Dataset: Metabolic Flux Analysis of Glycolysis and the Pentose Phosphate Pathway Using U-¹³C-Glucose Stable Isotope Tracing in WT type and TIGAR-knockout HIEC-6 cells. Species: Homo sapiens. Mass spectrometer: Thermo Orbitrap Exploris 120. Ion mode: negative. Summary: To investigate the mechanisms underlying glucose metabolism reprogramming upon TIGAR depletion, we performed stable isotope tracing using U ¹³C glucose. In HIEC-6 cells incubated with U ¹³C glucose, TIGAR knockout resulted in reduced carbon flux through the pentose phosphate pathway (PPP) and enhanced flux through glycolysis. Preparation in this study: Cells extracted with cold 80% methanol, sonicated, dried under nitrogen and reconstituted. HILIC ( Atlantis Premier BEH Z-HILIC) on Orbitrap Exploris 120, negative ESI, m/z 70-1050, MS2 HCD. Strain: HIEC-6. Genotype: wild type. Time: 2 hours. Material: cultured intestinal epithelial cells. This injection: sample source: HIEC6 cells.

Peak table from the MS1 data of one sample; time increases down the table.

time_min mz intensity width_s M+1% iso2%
4.22 209.004 4.9e5 3 - -
4.22 305.014 1.4e6 3 - -
4.22 509.022 1.3e6 9 - -
4.22 973.529 8.6e5 8 - -
4.22 658.000 6.9e5 13 - -
4.22 365.031 4.4e5 8 - -
4.23 944.007 8.1e5 3 94 -
4.23 223.013 7.1e5 3 - -
4.23 932.528 6.4e5 3 - -
4.23 985.510 6.0e5 2 - -
4.23 780.001 4.4e5 6 - -
4.23 308.031 4.1e5 5 - -
4.24 862.004 1.1e6 4 - -
4.24 813.015 5.1e5 6 - -
4.24 410.987 1.1e6 11 - -
4.24 1026.512 5.1e5 4 - -
4.24 567.006 1.1e6 15 - -
4.24 731.012 9.0e5 11 - -
4.24 305.039 3.7e5 4 - -
4.24 400.977 3.4e5 7 - -
4.25 645.989 1.1e6 9 - -
4.25 726.994 6.0e5 6 - -
4.25 996.989 4.2e5 5 - -
4.25 387.048 3.7e5 3 - -
4.25 611.072 3.0e5 4 - -
4.25 271.070 4.3e5 2 - -
4.26 492.990 1.0e6 20 - -
4.26 1026.010 7.5e5 7 - -
4.26 644.991 6.2e5 11 - -
4.26 563.986 1.5e6 13 - -
4.26 649.009 1.0e6 15 - -
4.26 727.992 8.5e5 7 - -
4.26 891.527 5.3e5 2 - -
4.26 850.024 4.4e5 1 - -
4.26 646.990 4.0e5 4 - -
4.26 101.061 2.9e5 3 - -
4.26 611.041 2.9e5 5 - -
4.26 780.503 2.8e5 7 - -
4.27 562.988 9.7e5 11 - -
4.27 400.984 3.4e5 3 - -
